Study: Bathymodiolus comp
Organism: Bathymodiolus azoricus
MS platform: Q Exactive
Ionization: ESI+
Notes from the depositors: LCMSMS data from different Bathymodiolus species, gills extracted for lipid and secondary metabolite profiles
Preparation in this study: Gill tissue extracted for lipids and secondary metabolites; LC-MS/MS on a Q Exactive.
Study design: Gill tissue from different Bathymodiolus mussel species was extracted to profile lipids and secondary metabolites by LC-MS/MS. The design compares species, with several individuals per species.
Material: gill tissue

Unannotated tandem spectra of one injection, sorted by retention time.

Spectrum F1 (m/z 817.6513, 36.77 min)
407.3130:100 433.3291:84 184.0733:38 408.3170:7 434.3316:4 433.3889:3 371.1927:3

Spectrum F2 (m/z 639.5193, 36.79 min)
367.2691:100 349.2584:76 331.2466:31 385.2795:18 368.2704:16 350.2608:9 353.2430:5 375.2576:5 371.1899:5 332.2505:4 59.0498:4 81.0704:3 69.0704:3 89.0602:3

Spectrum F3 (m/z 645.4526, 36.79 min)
363.1976:100 361.1818:19 501.4858:11 364.2019:10 362.1995:7 66.8892:6 371.1931:5 262.2526:4 367.2714:4 263.2573:4 59.0499:4 104.1075:4 502.4913:4 347.2260:3 81.0705:3 69.0706:3 375.1891:3 379.1920:3

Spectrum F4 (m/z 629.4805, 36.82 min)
347.2252:100 365.2359:13 401.2205:11 399.2235:11 348.2287:8 373.1891:6 345.1786:6 347.1774:5 402.2224:3

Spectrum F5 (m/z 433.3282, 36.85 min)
433.3282:100 98.9845:3 86.0969:2 90.8673:2 72.0049:2 393.1337:2

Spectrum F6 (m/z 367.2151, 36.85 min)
367.2152:100 84.9602:87 311.1891:26 59.0499:12 102.9706:10 293.1774:6 329.1992:5 149.0118:4 69.0705:3 83.0861:3 81.0703:3

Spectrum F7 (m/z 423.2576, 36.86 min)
187.0444:100 173.0288:95 159.0132:13 186.0483:6 172.0325:5 174.0298:5 188.0459:5 69.0705:4 81.0704:3 83.0862:3 101.0601:3

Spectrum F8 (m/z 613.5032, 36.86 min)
367.2691:100 349.2584:51 331.2469:30 385.2798:15 368.2714:13 350.2617:8 59.0499:5 332.2488:4 371.1949:4

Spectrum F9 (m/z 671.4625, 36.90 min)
363.1970:100 375.1880:58 374.1918:19 361.1810:15 373.1880:13 362.1942:9 364.2003:8 376.1917:6 95.0862:6 59.0498:5 81.0704:4 97.1017:4

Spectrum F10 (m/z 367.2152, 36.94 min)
367.2152:100 84.9602:92 311.1890:25 59.0499:20 102.9706:12 293.1779:7 353.2361:5 329.1996:4 117.0913:3 335.2249:3

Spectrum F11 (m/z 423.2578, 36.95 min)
187.0444:100 173.0288:95 159.0130:14 172.0325:6 186.0482:6 188.0450:6 69.0705:5 83.0861:5 101.0601:4 174.0296:4 347.2255:4 97.1016:3

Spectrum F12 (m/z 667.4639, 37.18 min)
371.1922:100 359.1919:30 369.1765:13 372.1959:9 357.1760:7 377.2033:5 95.0860:5 81.0704:4 353.1817:4 97.1017:4 307.2639:3 83.0861:3

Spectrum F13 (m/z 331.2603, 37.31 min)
269.2667:100 98.9846:25 302.8668:24 258.8770:20 270.2698:16 268.2633:14 284.8559:6 240.8661:3

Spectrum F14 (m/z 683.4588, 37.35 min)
375.1883:100 374.1910:39 373.1883:26 376.1922:9 81.0706:4 95.0861:4 59.0500:4 109.1019:4 83.0861:3

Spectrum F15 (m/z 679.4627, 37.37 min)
371.1920:100 679.4598:86 369.1759:10 67.0257:6 136.0618:5 59.0499:4 372.1960:4 89.0601:4 81.0702:4 353.1794:3

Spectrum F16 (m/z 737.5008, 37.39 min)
737.5035:100 371.1942:4 357.0237:2 169.1442:2 452.8980:2 90.9771:2

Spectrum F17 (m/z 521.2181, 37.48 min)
447.1813:100 375.1873:26 228.9773:25 465.1923:22 311.1879:18 429.1700:17 184.0733:12 363.1939:11 300.0631:11 373.1859:10 301.0595:9 299.0618:9 366.7782:9 441.3546:8 95.0858:8 172.9528:8 167.0554:8 246.9886:8

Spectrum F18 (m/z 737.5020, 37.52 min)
737.5016:100 90.9770:3 347.2263:3 59.0499:3 658.4958:3 318.2125:3 700.0170:3 387.7668:2 54.9785:2

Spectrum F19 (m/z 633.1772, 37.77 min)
401.2207:100 403.2198:95 402.2228:43 404.2223:27 400.2283:18 383.2103:18 385.2083:17 399.2237:14 575.1744:10 405.2237:9 384.2119:8 557.1611:7 81.0705:5 386.2120:5 375.2570:4 95.0859:4 67.0551:4

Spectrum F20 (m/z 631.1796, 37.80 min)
399.2239:100 403.2196:89 401.2208:81 402.2229:37 400.2269:29 381.2123:15 573.1724:14 385.2085:13 383.2100:11 555.1647:10 59.0499:9 397.2082:9 404.2234:8 384.2108:6 67.0306:5 382.2162:5 529.1514:4 347.2251:4

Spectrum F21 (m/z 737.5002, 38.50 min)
737.5027:100 59.0500:4 90.9775:3 438.9998:2 115.0756:2 86.0682:2

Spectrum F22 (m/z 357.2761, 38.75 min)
296.2946:100 342.2387:13 297.2983:8 257.0988:4 69.0704:3 60.0449:3

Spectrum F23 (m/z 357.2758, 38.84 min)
296.2945:100 342.2398:16 297.2991:6 296.2222:4 57.0705:4 257.0992:3 60.0450:3

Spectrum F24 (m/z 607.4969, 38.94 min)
341.2361:100 359.2464:53 323.2240:18 342.2389:8 360.2498:5

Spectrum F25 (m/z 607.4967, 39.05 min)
341.2361:100 359.2469:53 323.2239:19 342.2391:8 89.0601:4 360.2497:3 59.0498:3

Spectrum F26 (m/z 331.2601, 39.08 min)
269.2667:100 98.9846:28 302.8668:26 258.8770:22 270.2696:17 268.2634:16 284.8559:7 240.8669:4

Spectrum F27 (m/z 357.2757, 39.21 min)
296.2946:100 342.2395:17 297.2971:6 296.2239:6 69.0706:5 95.0860:5 60.0453:5 81.0704:5 57.0707:4 257.1013:4 343.2326:4 71.0861:4 324.2283:3 83.0858:3 338.3401:3 97.1012:3

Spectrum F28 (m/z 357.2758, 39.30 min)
296.2945:100 342.2396:11 296.2246:7 297.2975:6 84.9603:5 69.0704:5 60.0451:4 81.0705:4 338.3437:4 57.0706:4 95.0859:3 257.0997:3 91.0578:3

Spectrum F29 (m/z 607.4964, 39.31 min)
341.2361:100 359.2474:50 323.2236:22 360.2518:4 89.0603:4 342.2388:4 90.9772:3

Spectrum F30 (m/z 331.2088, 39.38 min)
331.2089:100 269.2668:94 302.8670:22 98.9846:22 258.8772:19 270.2699:13 268.2635:13 284.8560:7 240.8662:4

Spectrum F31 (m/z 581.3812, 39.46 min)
581.3809:100 95.0858:3 184.0751:2 522.2166:2 81.0705:2 311.2612:2 90.9773:2 118.1187:2 57.0708:2 69.0705:2 231.0594:2 67.0322:2 67.0548:2 216.2710:1

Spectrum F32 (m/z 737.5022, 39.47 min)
737.5014:100 345.1777:3 59.0499:3 601.0525:3 90.9772:2 668.0402:2 81.0922:2 428.3938:2 643.0660:2 516.7904:2 262.2522:2 110.0442:2 230.8270:2 65.0296:2

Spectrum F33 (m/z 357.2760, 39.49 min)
296.2945:100 342.2401:8 296.2243:7 297.2986:7 60.0451:5 57.0706:4 257.0996:3 69.0707:3 338.3406:3 81.0705:3 91.0580:3

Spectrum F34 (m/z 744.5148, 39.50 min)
184.0733:100 744.5125:76 673.4740:18 59.0498:7 546.3495:6 86.0970:4 90.9769:3

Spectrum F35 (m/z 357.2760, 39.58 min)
296.2946:100 297.2977:7 342.2398:7 296.2247:7 57.0707:4 60.0453:4 257.0990:4 95.0861:3

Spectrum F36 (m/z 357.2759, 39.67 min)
296.2945:100 297.2977:7 296.2244:7 257.0990:5 342.2394:4 60.0451:4 338.3401:4 66.9314:4 57.0706:4 95.0862:3 69.0706:3

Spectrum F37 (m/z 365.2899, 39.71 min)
351.2739:100 363.1977:84 333.2617:22 352.2764:12 361.1825:10 304.2213:6 345.1769:6 266.2473:6 338.8007:5 101.0583:4 359.1683:4 334.2629:3

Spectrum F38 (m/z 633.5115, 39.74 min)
367.2516:100 349.2403:50 385.2623:16 377.2027:13 368.2552:9 375.1903:6 350.2438:4 59.0498:4 355.2587:4 69.0705:3 83.0860:3 57.0705:3

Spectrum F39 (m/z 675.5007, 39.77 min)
365.2133:100 383.2240:41 363.1969:16 369.2844:11 366.2159:10 59.0499:10 351.2744:6 364.2155:5 381.2097:4 384.2256:4

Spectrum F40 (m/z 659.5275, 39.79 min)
367.2516:100 349.2405:52 375.2050:19 385.2621:13 368.2552:8 373.1922:6 350.2438:4 374.2125:4

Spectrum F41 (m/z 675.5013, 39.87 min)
365.2134:100 383.2241:40 369.2849:12 363.1975:12 366.2173:9 59.0500:7 364.2149:6 351.2749:6 384.2264:4

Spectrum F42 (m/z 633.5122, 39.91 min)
367.2517:100 349.2408:51 377.2041:20 385.2616:15 368.2546:10 375.1935:7 59.0499:5 350.2443:5 355.2598:4 376.2094:4 89.0601:4

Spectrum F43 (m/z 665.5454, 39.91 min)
355.2580:100 148.0131:17 373.2075:13 558.4855:13 59.0498:9 356.2620:9 540.4756:8 184.0740:3 130.0034:3

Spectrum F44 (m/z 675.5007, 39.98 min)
365.2131:100 383.2241:42 363.1964:19 369.2850:13 59.0499:11 366.2162:9 351.2732:8 364.2155:6 381.2095:5 384.2281:4 184.0732:4

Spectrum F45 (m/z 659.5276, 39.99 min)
367.2517:100 349.2407:50 375.2050:21 385.2624:14 368.2553:7 373.1933:7 374.2134:5 350.2430:4 376.2074:3

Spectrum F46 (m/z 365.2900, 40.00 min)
351.2740:100 363.1977:81 333.2612:24 352.2762:14 361.1823:11 266.2480:6 304.2222:6 338.8008:5 101.0586:5 359.1655:4 345.1780:4

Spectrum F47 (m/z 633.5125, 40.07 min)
367.2517:100 349.2404:57 385.2626:17 377.2033:17 368.2559:12 350.2448:6 59.0499:5 376.2107:4

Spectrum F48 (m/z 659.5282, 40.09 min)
367.2518:100 349.2407:51 375.2052:23 385.2624:13 368.2552:8 373.1926:8 374.2134:4 350.2434:4 376.2079:4

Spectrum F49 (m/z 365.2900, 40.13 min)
351.2740:100 363.1977:79 333.2611:23 352.2758:13 361.1820:11 338.8008:8 266.2478:8 304.2228:6 101.0588:6 345.1763:5 359.1673:4

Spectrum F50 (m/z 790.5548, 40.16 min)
790.5543:100 564.3616:60 373.2082:46 493.3248:27 184.0733:27 371.1929:12 565.3637:9 391.2192:6 475.3181:5 538.3474:4 59.0498:4 417.3064:4 375.2038:4 377.2045:2 494.3279:2 354.1613:2

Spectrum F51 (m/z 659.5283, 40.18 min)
367.2516:100 349.2405:58 375.2050:19 385.2622:15 373.1917:8 368.2551:7 374.2137:5 376.2065:4 350.2431:4 69.0705:3 59.0498:3

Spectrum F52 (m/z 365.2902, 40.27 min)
363.1978:100 351.2740:96 333.2614:22 361.1820:16 352.2762:15 338.8008:12 266.2476:9 304.2225:8 229.0520:7 101.0617:7 345.1759:6 359.1653:4 274.8727:4 267.2530:4 343.1621:3

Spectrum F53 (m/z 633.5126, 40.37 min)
367.2519:100 349.2411:83 377.2049:15 368.2558:11 375.1939:11 385.2625:10 59.0499:10 355.2585:4 81.0708:4 83.0861:4 69.0706:4 90.9771:3 373.2094:3 374.1890:3

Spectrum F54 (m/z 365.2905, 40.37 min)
351.2738:100 363.1978:82 333.2607:26 361.1825:13 352.2765:13 338.8008:12 304.2228:10 266.2479:10 229.0521:9 101.0601:8 345.1774:7 57.0707:4 71.0862:4 69.0706:4 90.9771:3 274.8721:3 334.2664:3 59.0499:3

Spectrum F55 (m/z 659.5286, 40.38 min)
367.2516:100 349.2407:69 375.2051:20 385.2628:12 373.1882:8 368.2552:7 350.2444:4 374.2148:4 393.2156:3 111.1152:3 97.0999:3 376.2086:3

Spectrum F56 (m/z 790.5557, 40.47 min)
790.5553:100 184.0733:91 564.3619:58 373.2079:49 493.3254:25 371.1921:16 566.3807:13 59.0501:13 565.3668:9 86.0969:7 185.0779:4 475.3152:3 391.2180:3 495.3382:3

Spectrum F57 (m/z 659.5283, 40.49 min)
367.2516:100 349.2407:75 375.2052:20 385.2622:11 373.1941:9 368.2551:9 350.2438:6 374.2108:4 59.0499:4 111.1171:4 97.1016:4 69.0703:4 393.2183:4 101.0599:4 376.2072:3

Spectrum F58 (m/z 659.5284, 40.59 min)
367.2516:100 349.2407:67 375.2051:21 385.2621:11 368.2545:9 373.1944:8 59.0499:8 350.2414:5 376.2069:4 97.1017:4 111.1171:4 374.2099:4 393.2145:3 69.0704:3 371.1879:3 101.0601:3

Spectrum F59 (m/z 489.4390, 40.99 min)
489.4387:100 409.2302:1

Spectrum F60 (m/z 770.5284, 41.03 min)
770.5288:100 184.0733:99 699.4914:26 546.3571:7 59.0499:4 560.3344:4
